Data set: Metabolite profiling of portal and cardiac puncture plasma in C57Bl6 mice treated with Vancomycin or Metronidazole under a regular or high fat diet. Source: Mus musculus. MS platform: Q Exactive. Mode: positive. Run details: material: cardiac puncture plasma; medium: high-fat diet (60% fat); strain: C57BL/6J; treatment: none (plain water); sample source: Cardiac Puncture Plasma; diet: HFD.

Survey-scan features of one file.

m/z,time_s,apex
774.213,205,5.2e5
114.091,205,3.9e5
165.111,205,3.8e5
682.120,205,1.8e5
74.060,206,2.1e5
631.157,206,5.1e5
697.204,206,3.7e5
670.140,206,4.4e5
674.128,207,2.3e5
669.130,208,4.4e5
116.045,208,7.1e5
667.135,208,1.9e6
666.126,208,5.3e5
111.020,209,2.6e5
131.533,209,2.6e5
704.137,209,2.5e5
703.134,210,6.8e5
705.131,210,4.3e5
702.103,210,2.3e5
686.108,210,2.1e5
701.094,210,1.7e5
223.987,211,3.4e5
650.131,211,4.4e5
208.063,213,3.3e5
132.065,213,1.9e5
114.054,213,2.4e5
299.977,213,1.8e5
281.194,214,1.8e5
211.188,216,9.6e5
188.065,216,8.2e5
116.045,217,2.0e6
199.045,217,2.7e5
181.032,218,3.7e5
211.070,218,2.5e5
231.071,219,1.4e6
156.039,219,2.6e5
121.067,219,1.9e5
131.056,220,2.2e5
124.058,221,2.1e6
116.045,221,1.7e6
216.122,221,1.9e5
123.050,221,3.0e5
338.176,221,1.9e5
306.135,221,1.7e5
137.045,222,1.7e5
309.149,222,5.3e5
308.129,222,5.0e5
124.052,223,3.8e5
726.141,224,4.2e5
238.144,224,1.7e5
247.091,224,8.8e5
413.122,224,5.0e5
251.076,224,1.9e5
210.113,224,2.0e6
147.075,224,1.6e6
129.065,224,1.5e6
310.145,224,1.0e6
115.050,224,6.0e5
208.097,224,4.4e5
307.133,224,2.7e5
293.119,224,2.7e5
158.080,224,2.4e5
275.104,224,2.1e5
412.125,224,1.6e5
209.117,224,5.7e5
192.090,224,4.1e5
130.049,225,1.1e6
414.118,225,6.0e5
193.087,226,1.5e6
129.065,226,1.5e6
342.116,226,2.5e5
313.089,226,1.3e6
123.051,226,3.2e5
123.050,226,2.9e5
157.066,227,1.6e5
314.085,227,2.3e6
130.049,227,1.4e6
185.127,227,3.8e5
393.162,227,2.1e5
199.107,227,2.0e5
130.049,228,1.2e6
129.065,228,1.2e6
90.054,228,1.7e5
250.986,230,3.5e5
132.065,230,2.2e5
168.122,230,6.8e5
248.111,230,4.4e5
162.075,230,2.5e5
135.101,231,2.7e5
209.137,232,6.5e5
542.423,232,2.5e5
302.121,233,7.2e5
230.101,233,6.2e5
175.086,235,1.2e6
89.059,235,2.3e5
212.090,235,2.4e5
86.059,236,1.7e5
528.407,236,2.6e5
755.552,238,2.2e5
480.275,239,5.3e5
498.285,240,5.8e5
267.178,240,4.1e5
146.059,241,1.8e6
139.049,241,1.5e6
118.085,242,1.9e5
121.039,243,6.5e5
284.204,243,1.8e5
147.050,244,2.4e5
136.061,244,2.0e5
664.192,245,2.1e5
104.045,245,3.0e5
202.106,245,2.8e5
178.052,245,2.3e5
194.047,245,7.8e5
130.049,245,7.8e5
133.054,245,5.5e5
146.055,245,3.7e5
717.194,245,2.6e5
183.075,245,2.5e5
107.052,245,2.2e5
135.064,246,5.1e5
189.061,246,4.9e5
115.045,246,3.6e5
133.052,246,2.0e5
616.171,246,1.2e6
116.046,246,3.8e5
116.053,247,2.6e6
133.055,247,7.3e5
133.049,247,1.7e5
91.058,247,6.0e5
391.281,247,2.4e5
632.165,247,1.7e5
671.174,247,3.9e5
231.071,247,3.3e5
669.174,247,1.2e6
115.045,247,4.7e5
219.075,247,2.6e5
86.096,247,1.9e5
748.222,248,2.8e5
115.055,248,2.2e5
682.121,248,1.8e5
133.067,248,3.2e5
187.095,248,2.8e5
128.045,248,2.7e5
275.183,248,2.5e5
719.156,248,2.4e5
342.246,248,2.2e5
666.127,248,2.0e5
273.167,248,1.8e5
111.091,248,1.8e5
672.177,248,1.6e5
155.042,248,1.5e6
188.073,248,4.5e5
225.158,248,4.4e5
697.205,248,3.6e5
232.189,248,2.8e5
188.066,248,2.1e5
123.080,248,2.0e5
178.118,249,8.0e5
586.448,249,4.0e5
203.076,249,3.7e5
718.161,249,2.9e5
483.791,249,2.2e5
617.174,249,5.1e5
670.178,249,4.8e5
664.156,249,4.1e5
715.117,249,1.8e5
484.785,249,7.6e5
214.179,249,4.8e5
147.075,249,3.3e5
228.194,249,2.2e5
652.148,249,2.2e5
698.208,249,1.6e5
480.789,249,2.1e6
265.112,249,7.9e5
478.792,249,7.7e5
717.158,249,6.7e5
116.046,249,6.2e5
700.131,249,2.6e5
498.761,249,2.1e5
474.840,250,3.5e5
72.044,250,3.2e5
496.763,250,1.7e5
134.057,250,9.5e5
190.106,250,3.2e5
679.120,250,2.0e5
441.327,250,2.0e5
98.023,250,1.8e5
480.833,250,3.0e5
510.203,250,2.3e5
470.348,250,2.0e5
267.057,251,1.7e6
73.039,251,5.3e5
505.863,251,3.6e5
162.054,251,2.9e5
134.066,251,2.3e5
176.091,251,1.7e5
283.173,251,3.4e5
572.433,251,3.4e5
288.111,252,1.7e5
282.153,252,1.0e6
194.065,252,9.8e5
503.865,252,3.6e5
446.051,252,1.1e6
501.051,252,6.3e5
247.116,252,4.5e5
369.349,252,3.4e5
499.368,252,2.0e5
268.060,252,1.7e5
211.037,252,1.7e5
114.066,252,1.6e5
287.108,253,1.4e6
177.038,253,1.2e6
133.085,253,3.1e5
395.045,253,2.1e5
448.048,253,7.1e5
85.039,253,2.3e5
204.085,253,5.8e5
144.065,253,3.5e5
212.076,253,2.1e5
497.057,254,6.5e5
158.080,254,6.1e5
310.184,254,5.4e5
711.063,254,1.6e6
715.057,254,1.5e6
499.054,254,8.5e5
503.048,254,3.1e5
123.007,254,2.6e5
200.054,254,2.4e5
229.106,254,2.1e5
709.066,254,8.2e5
218.065,254,6.0e5
391.050,254,4.8e5
442.057,254,4.4e5
113.023,254,3.4e5
714.058,254,2.5e5
707.069,254,2.0e5
164.037,254,1.7e5
495.060,255,2.2e5
287.042,255,4.1e5
719.052,255,4.0e5
216.122,255,2.2e5
713.060,255,1.9e6
444.054,255,9.7e5
202.070,255,7.4e5
95.012,255,4.3e5
133.085,255,3.1e5
450.045,255,2.8e5
248.093,255,2.1e5
136.039,255,1.7e5
285.045,256,5.9e5
298.094,256,3.0e5
397.924,256,1.9e5
716.055,256,1.7e5
166.049,256,6.8e5
271.090,256,3.1e5
198.075,256,2.0e5
314.089,256,1.7e5
717.054,256,8.6e5
217.103,256,7.5e5
179.044,256,4.7e5
212.148,256,4.3e5
86.096,256,2.4e5
85.028,257,6.9e5
209.054,257,1.7e6
154.060,257,4.9e5
246.078,257,7.2e5
374.090,257,4.5e5
340.044,258,1.5e6
336.050,258,9.2e5
138.054,258,8.0e5
184.059,258,7.8e5
155.044,258,7.0e5
342.042,258,6.0e5
393.047,258,4.3e5
283.048,258,3.7e5
286.101,258,2.5e5
186.075,258,5.5e5
168.065,259,2.5e5
712.061,259,1.8e5
286.074,260,8.9e5
553.056,260,1.9e5
338.047,262,1.7e6
173.066,262,8.6e5
177.042,262,5.8e5
179.040,262,5.1e5
463.340,262,2.1e5
181.036,262,2.0e5
389.053,262,1.8e5
118.086,262,2.8e5
173.066,263,1.6e6
153.040,263,6.4e5
263.101,263,3.3e5
554.053,264,1.9e5
285.080,264,3.2e5
523.114,264,1.8e5
173.066,265,1.7e6
130.060,265,6.4e5
492.361,265,2.0e5
253.163,265,3.5e5
302.069,265,6.0e5
301.072,266,1.7e5
328.230,266,2.3e5
102.127,267,3.8e5
552.057,268,2.2e5
102.066,268,1.3e6
274.120,268,3.3e5
121.071,269,1.4e6
474.203,269,3.9e5
93.036,269,2.2e6
214.154,270,2.5e5
130.158,270,1.7e6
280.091,270,3.0e5
74.096,270,1.9e6
102.066,271,9.0e5
130.158,271,2.0e6
550.625,272,2.5e5
130.049,273,9.2e5
130.158,273,2.2e6
514.374,273,1.7e5
85.028,274,4.8e5
144.981,275,3.6e5
146.979,275,2.1e5
130.049,275,1.3e6
180.064,275,7.2e5
134.044,276,6.1e5
190.070,276,1.7e6
130.049,276,1.5e6
176.054,276,1.3e6
220.018,276,6.4e5
158.044,276,5.0e5
172.059,276,4.3e5
148.059,276,2.1e5
140.106,276,5.1e5
485.353,277,2.0e5
83.060,277,7.7e5
130.049,278,1.4e6
158.026,278,1.1e6
85.028,278,6.8e5
276.072,278,3.5e5
122.096,278,2.3e5
204.085,278,1.8e5
332.328,279,9.5e5
262.178,279,5.7e5
285.088,279,5.4e5
118.049,279,3.8e5
304.297,279,1.6e6
261.088,279,4.0e5
76.039,279,3.0e5
262.072,279,3.4e5
228.267,279,2.3e5
186.221,280,3.9e5
102.127,280,7.4e5
361.271,280,2.7e5
385.270,280,2.1e5
706.145,280,1.9e5
180.086,281,9.5e5
154.016,281,7.2e5
198.042,281,5.9e5
127.038,281,5.7e5
337.271,281,5.5e5
282.277,281,4.5e5
464.280,281,4.4e5
163.059,281,4.4e5
480.274,281,3.9e5
184.026,281,3.4e5
240.070,281,2.9e5
301.072,281,2.7e5
500.301,281,2.3e5
517.327,281,2.2e5
256.062,281,2.0e5
226.036,281,1.9e6
302.068,281,1.0e6
85.028,281,7.6e5
145.049,281,6.6e5
339.286,281,4.5e5
208.026,281,4.0e5
97.028,281,3.5e5
533.322,281,2.6e5
214.037,281,2.6e5
498.285,281,1.7e5
162.075,281,4.2e5
386.143,281,2.3e5
190.013,281,2.0e5
248.018,281,1.8e5
118.085,281,2.0e5
150.054,281,1.6e5
180.031,282,4.4e5
261.129,282,3.4e5
377.142,282,2.9e5
83.015,282,4.1e5
83.020,282,3.8e5
697.203,283,1.2e6
139.053,283,6.2e5
226.127,283,3.0e5
157.041,284,1.4e6
204.047,284,1.2e6
533.237,284,7.5e5
159.981,284,4.1e5
639.915,285,7.7e5
